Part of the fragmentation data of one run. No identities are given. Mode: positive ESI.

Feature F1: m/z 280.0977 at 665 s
197.011:3;
180.003:7;
179.000:91;
177.005:4;
161.992:2;
160.990:37;
150.027:10;
149.023:100;
148.991:2;
136.953:38;
118.943:41;
109.032:3;
90.948:6;
81.001:3;
72.938:3;
57.071:17

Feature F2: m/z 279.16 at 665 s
249.188:3;
197.011:3;
193.126:2;
180.003:6;
179.000:100;
177.005:5;
161.992:2;
160.990:40;
158.994:2;
151.078:2;
150.027:9;
149.023:90;
136.953:13;
123.048:2;
118.943:15;
109.032:15;
90.948:2;
81.001:13

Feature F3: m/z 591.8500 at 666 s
418.994:12;
356.070:12;
355.070:55;
299.061:39;
286.010:13;
285.010:100;
281.174:12;
268.978:11;
241.144:11;
239.095:34;
219.138:19;
219.102:19;
209.153:10;
177.113:10;
177.102:25;
175.075:37;
167.056:12;
133.086:57

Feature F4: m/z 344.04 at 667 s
176.989:3;
174.992:15;
133.086:5;
116.995:3;
98.985:100;
89.060:11

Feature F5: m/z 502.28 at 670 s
220.105:6;
219.102:33;
177.113:5;
176.079:13;
175.075:100;
173.060:3;
133.086:30;
121.065:2;
114.063:2;
113.060:36;
106.037:4;
105.034:47

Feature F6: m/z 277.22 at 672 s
249.188:6;
235.169:2;
193.125:4;
177.005:7;
176.985:2;
161.099:3;
158.994:3;
151.078:4;
149.023:100;
137.063:2;
123.048:4;
109.032:24;
81.001:20

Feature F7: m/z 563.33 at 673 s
547.312:5;
241.144:2;
239.128:2;
220.105:6;
219.102:32;
197.117:2;
177.112:6;
176.079:14;
175.075:100;
133.086:20

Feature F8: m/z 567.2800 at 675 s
567.277:100;
565.261:4;
481.263:2;
437.237:2;
393.204:2;
285.111:2;
241.143:4;
239.127:2;
227.200:5;
199.169:3;
197.117:3;
197.096:2;
177.113:5;
173.060:3;
169.101:2;
167.070:2;
134.089:2;
133.086:22

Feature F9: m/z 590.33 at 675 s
293.139:3;
281.174:4;
279.158:3;
241.143:6;
239.127:6;
220.105:7;
219.134:5;
219.102:50;
217.122:3;
197.117:4;
179.106:4;
177.113:7;
176.079:13;
175.075:100;
173.060:5;
167.070:3;
151.112:3;
133.086:39

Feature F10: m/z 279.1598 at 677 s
197.011:2;
180.003:4;
179.000:70;
177.005:3;
160.990:31;
151.079:3;
150.027:9;
149.023:100;
136.953:26;
123.048:3;
118.943:33;
113.060:2;
109.032:16;
90.948:4;
81.001:17;
72.938:2;
57.071:17

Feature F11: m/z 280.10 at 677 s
197.011:3;
180.002:7;
179.000:94;
177.005:4;
161.992:2;
160.989:37;
150.027:10;
149.023:100;
136.953:14;
118.943:15;
109.032:2;
90.948:3;
81.001:2

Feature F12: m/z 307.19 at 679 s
305.158:3;
249.078:2;
207.031:3;
206.995:4;
178.058:3;
177.055:17;
171.138:2;
158.089:2;
157.086:3;
150.027:11;
149.023:100;
123.044:3;
113.060:3;
111.117:3;
98.985:16;
89.060:3;
73.065:2;
71.086:8

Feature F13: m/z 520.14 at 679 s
344.977:3;
301.059:2;
300.062:4;
299.061:13;
220.105:6;
219.101:30;
176.079:15;
175.075:100;
167.055:3;
149.045:3;
133.086:5

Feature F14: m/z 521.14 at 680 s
359.029:4;
346.974:4;
345.977:5;
344.976:13;
301.059:13;
300.062:19;
299.061:55;
239.094:5;
225.043:5;
220.105:23;
219.102:27;
177.081:6;
176.079:59;
175.075:100;
167.056:18;
149.045:10;
133.086:18;
113.060:8

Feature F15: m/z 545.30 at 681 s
220.105:7;
219.102:42;
177.113:3;
176.079:14;
175.075:100;
133.086:14;
113.060:14

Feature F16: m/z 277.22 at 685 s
249.188:6;
193.125:4;
177.005:7;
176.985:2;
167.034:2;
161.099:3;
158.994:3;
151.078:4;
149.023:100;
137.063:2;
123.048:4;
109.032:24;
81.001:20

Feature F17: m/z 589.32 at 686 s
241.144:2;
239.128:3;
220.105:8;
219.137:2;
219.102:51;
197.117:2;
177.113:4;
176.079:13;
175.075:100;
173.060:3;
133.086:18

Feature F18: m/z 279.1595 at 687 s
197.011:3;
180.003:5;
179.000:73;
177.005:4;
160.990:33;
151.078:3;
150.027:10;
149.023:100;
136.953:27;
123.048:2;
119.053:2;
118.943:32;
116.948:2;
109.032:17;
90.948:4;
81.001:17;
72.938:2;
57.071:17

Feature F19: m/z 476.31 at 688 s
460.264:5;
459.258:17;
458.246:10;
457.243:23;
299.062:11;
239.094:9;
225.043:10;
219.101:8;
177.112:29;
176.079:5;
175.075:31;
167.070:6;
167.056:8;
165.073:6;
134.089:6;
133.086:100;
113.060:37;
105.034:21

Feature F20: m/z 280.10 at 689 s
197.011:4;
180.003:7;
179.000:100;
177.005:4;
161.992:3;
160.990:41;
150.027:9;
149.023:88;
136.953:14;
131.987:2;
118.943:16;
90.948:3;
81.001:2

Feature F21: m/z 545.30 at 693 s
239.127:2;
220.105:5;
219.102:42;
177.112:6;
176.079:13;
175.075:100;
133.086:21;
113.060:24

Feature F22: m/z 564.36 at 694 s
547.312:7;
545.298:4;
241.143:2;
239.127:2;
220.105:6;
219.102:35;
197.117:2;
177.112:7;
176.079:16;
175.075:100;
133.086:22

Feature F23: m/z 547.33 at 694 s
437.234:3;
293.139:3;
281.174:3;
241.143:3;
239.127:4;
220.105:8;
219.137:3;
219.102:43;
197.117:4;
179.106:3;
177.113:9;
176.079:17;
175.075:100;
173.060:3;
167.070:3;
134.089:3;
133.086:36;
114.063:3

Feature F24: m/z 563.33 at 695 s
548.319:3;
547.311:9;
546.296:2;
545.295:7;
281.175:2;
241.144:3;
239.128:4;
220.105:5;
219.138:2;
219.102:36;
197.118:2;
177.112:9;
176.079:15;
175.075:100;
173.060:2;
167.070:2;
134.089:2;
133.086:28

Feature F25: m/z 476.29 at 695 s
460.262:10;
459.258:38;
299.062:11;
285.111:6;
281.174:6;
239.095:8;
225.043:10;
219.137:6;
219.102:6;
177.112:29;
175.076:23;
167.070:6;
167.056:8;
165.073:9;
134.089:8;
133.086:100;
113.060:37;
105.034:21

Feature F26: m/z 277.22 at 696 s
249.188:6;
193.126:4;
177.005:6;
176.985:2;
167.034:2;
161.099:3;
158.994:3;
151.078:4;
149.023:100;
137.063:2;
123.048:4;
109.032:24;
81.001:20

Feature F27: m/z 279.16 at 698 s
249.188:3;
197.011:3;
193.126:3;
180.003:6;
179.000:100;
177.005:5;
161.992:3;
160.990:41;
158.994:2;
151.078:3;
150.027:10;
149.023:100;
136.953:13;
123.048:3;
118.943:15;
109.032:16;
90.948:2;
81.001:14

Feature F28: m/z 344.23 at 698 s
252.997:3;
251.000:5;
176.989:8;
174.992:39;
133.086:8;
105.034:2;
98.985:100;
89.060:10

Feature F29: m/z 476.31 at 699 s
460.262:14;
459.258:41;
299.061:11;
285.111:7;
281.175:7;
239.095:12;
225.043:10;
219.137:6;
177.112:29;
175.075:17;
167.070:6;
167.056:8;
165.073:9;
143.060:6;
134.089:7;
133.086:100;
113.060:38;
105.034:19

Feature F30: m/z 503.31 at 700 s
418.995:15;
299.062:8;
293.138:9;
281.174:8;
219.137:5;
219.101:10;
209.153:5;
177.113:17;
175.075:33;
167.070:7;
167.055:9;
134.089:6;
133.086:100;
125.000:7;
114.063:8;
113.060:88;
106.052:5;
105.034:27

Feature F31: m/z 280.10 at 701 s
197.011:4;
180.003:7;
179.000:100;
177.005:4;
161.992:3;
160.990:41;
150.027:9;
149.023:90;
136.953:14;
131.987:2;
118.943:17;
116.964:2;
90.948:3

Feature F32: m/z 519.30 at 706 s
503.283:14;
502.273:10;
501.269:29;
359.028:10;
345.976:8;
344.976:25;
301.059:15;
300.062:28;
299.061:100;
281.050:7;
239.095:9;
225.043:7;
177.112:9;
175.075:10;
167.056:31;
149.045:13;
133.086:37;
113.060:11

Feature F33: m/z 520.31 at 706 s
503.283:16;
502.273:10;
501.269:23;
359.028:10;
345.976:8;
344.976:25;
301.059:19;
300.062:30;
299.061:100;
281.050:8;
239.094:8;
225.042:7;
177.112:11;
175.075:10;
167.055:34;
149.045:13;
133.086:38;
113.060:14

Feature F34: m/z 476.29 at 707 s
460.262:12;
459.258:38;
299.062:10;
285.112:22;
257.117:7;
241.086:17;
239.093:9;
225.043:8;
177.112:28;
175.075:13;
165.073:29;
151.075:13;
149.060:7;
143.060:17;
134.090:7;
133.086:100;
113.060:33;
105.034:35

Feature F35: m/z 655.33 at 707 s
655.330:100;
653.315:5;
636.365:2;
355.072:1;
285.111:2;
241.143:4;
239.126:2;
228.204:2;
227.201:12;
197.117:2;
197.096:2;
179.107:2;
177.112:3;
175.075:2;
173.060:3;
169.101:2;
167.070:2;
149.060:1

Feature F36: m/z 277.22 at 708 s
249.188:5;
235.169:2;
193.125:4;
177.005:7;
176.985:2;
167.034:2;
161.099:3;
158.994:3;
151.078:4;
149.023:100;
137.063:2;
123.047:4;
109.032:24;
95.016:2;
81.001:20

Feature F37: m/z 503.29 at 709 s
501.276:7;
418.995:13;
293.138:10;
281.174:12;
279.159:8;
249.112:8;
235.132:8;
219.138:11;
217.122:8;
209.153:6;
177.112:15;
175.075:17;
167.070:8;
134.090:8;
133.086:100;
113.060:74;
106.052:7;
105.034:26

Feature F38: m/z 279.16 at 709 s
249.188:3;
197.011:3;
193.125:3;
180.003:6;
179.000:99;
177.005:5;
161.992:2;
160.990:39;
151.078:3;
150.027:9;
149.023:100;
136.953:13;
123.048:3;
118.943:14;
116.964:2;
109.032:18;
90.948:3;
81.001:15

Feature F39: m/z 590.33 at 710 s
307.154:19;
293.138:16;
281.174:10;
279.159:28;
265.144:8;
245.117:7;
241.143:10;
239.128:13;
235.133:23;
219.138:12;
219.102:16;
217.123:32;
207.138:10;
203.107:7;
189.127:20;
177.112:21;
175.075:34;
133.086:100

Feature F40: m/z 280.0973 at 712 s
197.011:3;
180.003:6;
179.000:85;
177.005:3;
161.992:2;
160.990:38;
150.027:10;
149.023:100;
148.990:2;
136.953:35;
118.943:40;
116.964:2;
109.032:2;
90.948:6;
81.001:3;
72.938:2;
57.071:18

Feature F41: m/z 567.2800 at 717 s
567.277:100;
548.314:5;
481.262:4;
285.112:7;
241.143:3;
241.122:5;
241.086:5;
227.200:9;
197.096:9;
195.081:4;
177.112:8;
173.060:3;
169.101:6;
165.073:8;
151.075:4;
149.060:3;
143.060:3;
133.086:31

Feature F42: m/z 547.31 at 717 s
547.312:8;
545.295:12;
525.289:10;
481.262:14;
307.154:13;
293.138:14;
281.174:12;
279.159:22;
249.112:9;
235.133:19;
219.138:14;
217.123:22;
207.138:8;
189.128:17;
177.112:22;
175.075:16;
134.090:9;
133.086:100

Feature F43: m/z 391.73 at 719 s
357.068:3;
356.070:3;
355.069:3;
287.007:3;
285.009:2;
175.075:15;
167.034:8;
150.027:10;
149.023:100;
133.086:6;
113.060:2;
105.034:16;
91.058:3;
89.060:13

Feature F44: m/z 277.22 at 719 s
249.188:5;
235.169:2;
193.125:4;
177.005:8;
176.985:2;
161.099:3;
158.994:3;
151.078:4;
149.023:100;
137.063:2;
123.048:4;
109.032:25;
81.001:21

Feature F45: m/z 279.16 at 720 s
249.188:3;
197.011:3;
193.125:2;
180.003:6;
179.000:100;
177.005:5;
161.992:2;
160.990:42;
151.079:3;
150.027:9;
149.023:90;
136.953:13;
131.987:2;
123.048:3;
118.943:15;
109.032:15;
90.948:3;
81.001:13

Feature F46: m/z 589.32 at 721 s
525.288:12;
481.261:11;
285.112:22;
281.174:18;
241.142:9;
241.086:18;
239.128:10;
219.138:17;
219.102:15;
197.097:9;
195.081:12;
177.112:27;
175.076:29;
173.060:9;
165.073:32;
151.075:17;
143.060:11;
133.086:100

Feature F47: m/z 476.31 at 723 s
299.062:12;
287.127:7;
243.102:13;
239.095:13;
225.043:13;
215.107:9;
177.112:24;
175.076:14;
171.117:6;
167.070:7;
167.056:10;
166.081:13;
165.073:7;
143.060:6;
134.090:6;
133.086:100;
113.060:51;
105.034:31

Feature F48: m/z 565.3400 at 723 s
548.315:29;
547.311:82;
459.259:10;
415.232:13;
309.170:8;
285.112:23;
281.174:23;
257.118:7;
241.086:15;
237.148:9;
219.138:17;
209.154:8;
195.081:10;
177.112:34;
165.073:31;
151.076:11;
143.060:8;
133.086:100

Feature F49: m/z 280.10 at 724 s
197.011:4;
180.003:7;
179.000:100;
177.005:4;
161.992:3;
160.990:42;
150.027:9;
149.023:86;
136.953:15;
118.943:15;
90.948:3;
81.001:2

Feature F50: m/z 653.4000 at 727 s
636.368:42;
635.364:100;
503.285:20;
459.259:27;
415.232:24;
371.205:18;
309.169:44;
281.175:80;
241.143:28;
237.148:29;
230.139:26;
227.201:38;
219.138:72;
209.153:25;
197.117:25;
191.143:18;
179.107:23;
177.112:59

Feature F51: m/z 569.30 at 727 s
569.294:100;
567.276:7;
525.288:3;
481.262:2;
437.238:2;
393.198:2;
287.127:2;
243.101:3;
228.204:3;
227.201:23;
215.107:2;
199.169:2;
197.096:2;
177.113:4;
173.060:2;
169.101:2;
167.070:2;
133.086:15

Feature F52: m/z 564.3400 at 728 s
549.317:7;
548.316:32;
547.312:100;
503.287:8;
459.260:10;
415.232:14;
371.206:8;
327.178:9;
309.169:10;
281.175:27;
237.148:11;
219.138:22;
209.153:9;
191.143:6;
177.112:33;
175.076:11;
134.090:7;
133.086:86

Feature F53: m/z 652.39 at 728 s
636.368:40;
635.363:100;
503.286:20;
459.258:22;
415.231:26;
327.179:22;
309.169:38;
281.175:75;
241.144:24;
239.128:17;
237.149:30;
230.138:22;
219.138:62;
209.153:26;
191.143:17;
179.107:18;
177.112:63;
175.075:33

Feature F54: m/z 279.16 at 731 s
249.188:3;
197.011:4;
193.126:2;
180.003:6;
179.000:92;
177.005:4;
160.990:38;
151.079:3;
150.027:9;
149.023:100;
136.953:11;
123.048:3;
118.943:13;
109.032:17;
90.948:2;
81.001:14

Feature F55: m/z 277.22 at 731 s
249.188:5;
235.169:2;
193.125:4;
177.005:6;
167.034:2;
161.099:3;
158.994:3;
151.078:4;
149.023:100;
137.063:2;
123.048:4;
109.032:23;
95.016:2;
81.001:20

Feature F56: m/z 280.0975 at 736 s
197.011:3;
180.003:7;
179.000:95;
177.005:4;
161.992:3;
160.990:40;
150.027:10;
149.023:100;
148.991:3;
136.953:39;
131.987:2;
118.943:42;
116.964:2;
109.032:2;
90.948:6;
81.001:3;
72.938:3;
57.071:17

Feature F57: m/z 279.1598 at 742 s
197.011:3;
180.003:6;
179.000:87;
177.005:4;
161.992:2;
160.990:40;
151.078:3;
150.027:10;
149.023:100;
148.991:2;
136.953:33;
123.048:3;
118.943:38;
109.032:17;
90.948:5;
81.001:17;
72.938:2;
57.071:18

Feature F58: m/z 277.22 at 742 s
249.188:5;
235.169:2;
193.126:4;
177.005:7;
176.985:2;
167.034:2;
161.099:3;
158.994:3;
151.078:4;
149.023:100;
137.063:2;
123.048:4;
109.032:24;
81.001:19

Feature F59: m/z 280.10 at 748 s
197.011:4;
180.003:7;
179.000:100;
177.005:4;
161.992:3;
160.990:40;
150.027:9;
149.023:91;
136.953:15;
118.943:15;
109.032:2;
90.948:3

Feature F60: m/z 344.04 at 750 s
252.997:3;
251.000:5;
176.989:8;
174.992:40;
133.086:8;
98.985:100;
89.060:10

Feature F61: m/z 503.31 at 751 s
418.995:15;
395.206:5;
299.062:9;
243.101:5;
197.117:6;
179.106:4;
177.112:12;
175.075:12;
173.060:4;
167.070:10;
167.055:7;
134.089:6;
133.086:75;
125.000:6;
114.064:8;
113.060:100;
106.052:9;
105.034:21

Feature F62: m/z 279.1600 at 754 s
197.011:2;
180.003:5;
179.000:80;
177.005:4;
160.990:33;
151.079:3;
150.027:9;
149.023:100;
136.953:30;
123.048:2;
118.943:34;
109.032:17;
90.948:4;
81.001:17;
72.938:2;
57.071:18

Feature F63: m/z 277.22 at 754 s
249.188:5;
193.125:4;
177.005:6;
176.985:3;
161.099:3;
158.994:3;
151.078:4;
149.023:100;
137.063:2;
123.048:4;
109.032:24;
95.016:2;
81.001:20

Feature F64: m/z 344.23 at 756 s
252.997:3;
251.000:5;
176.989:8;
174.992:38;
133.086:8;
116.995:2;
98.985:100;
89.060:10

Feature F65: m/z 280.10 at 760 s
197.011:3;
180.003:5;
179.000:68;
177.005:2;
160.990:28;
150.027:11;
149.023:100;
136.953:10;
118.943:10;
109.032:3;
90.948:2;
81.001:2;
80.948:3

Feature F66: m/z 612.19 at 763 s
418.995:22;
357.068:29;
356.070:43;
355.070:100;
344.976:14;
303.020:14;
300.062:20;
299.061:59;
287.007:18;
286.010:29;
285.009:88;
268.977:12;
240.095:16;
239.095:60;
227.200:66;
221.084:13;
167.055:24;
133.086:35

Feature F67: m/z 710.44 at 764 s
368.215:22;
367.211:100;
324.189:7;
323.187:34;
305.179:7;
295.193:12;
278.183:5;
277.180:28;
259.169:8;
249.185:7;
241.142:10;
239.127:9;
197.117:6;
179.106:4;
177.112:8;
173.060:10;
167.070:7;
153.091:4

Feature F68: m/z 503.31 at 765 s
418.995:12;
395.206:4;
299.061:6;
241.142:4;
197.118:4;
177.112:10;
175.076:7;
173.060:5;
167.070:7;
167.055:6;
134.089:3;
133.086:54;
131.071:3;
125.000:6;
114.063:7;
113.060:100;
106.052:5;
105.034:12

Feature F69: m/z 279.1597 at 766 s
180.003:3;
179.000:42;
160.990:18;
151.078:3;
150.027:10;
149.023:100;
136.953:16;
123.048:3;
119.053:2;
118.943:18;
109.032:18;
90.948:2;
81.001:17;
57.071:19

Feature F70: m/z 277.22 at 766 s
249.188:6;
193.125:4;
177.005:6;
176.985:3;
161.099:3;
158.994:3;
151.079:4;
149.023:100;
137.063:2;
123.048:4;
109.032:23;
81.001:19

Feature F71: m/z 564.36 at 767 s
562.270:12;
534.269:12;
437.236:6;
241.143:17;
239.127:16;
219.102:6;
211.148:7;
197.117:17;
179.107:9;
177.112:24;
175.076:21;
173.060:11;
167.070:19;
151.112:6;
135.081:6;
133.086:100;
131.070:6;
125.000:6

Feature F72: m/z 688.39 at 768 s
361.027:39;
360.029:25;
359.028:26;
345.169:40;
327.160:37;
302.148:14;
301.143:54;
283.170:14;
256.141:22;
255.138:100;
237.128:21;
227.201:16;
211.148:40;
209.133:17;
177.112:22;
173.060:42;
169.101:22;
167.070:20

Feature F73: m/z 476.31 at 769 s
299.062:13;
239.095:12;
225.043:13;
197.117:4;
185.081:5;
177.112:18;
175.076:9;
173.060:4;
167.070:22;
167.055:10;
134.089:7;
133.086:97;
131.070:4;
114.063:8;
113.060:100;
106.052:10;
105.034:13;
103.076:4

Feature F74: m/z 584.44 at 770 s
371.219:4;
345.170:5;
301.144:6;
287.127:4;
285.110:4;
256.141:4;
255.138:18;
241.142:5;
228.204:17;
227.201:100;
216.124:5;
199.169:5;
197.117:4;
177.112:10;
173.060:11;
167.070:9;
153.091:4;
133.086:35

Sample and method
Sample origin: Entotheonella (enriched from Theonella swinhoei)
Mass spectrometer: Q Exactive
Study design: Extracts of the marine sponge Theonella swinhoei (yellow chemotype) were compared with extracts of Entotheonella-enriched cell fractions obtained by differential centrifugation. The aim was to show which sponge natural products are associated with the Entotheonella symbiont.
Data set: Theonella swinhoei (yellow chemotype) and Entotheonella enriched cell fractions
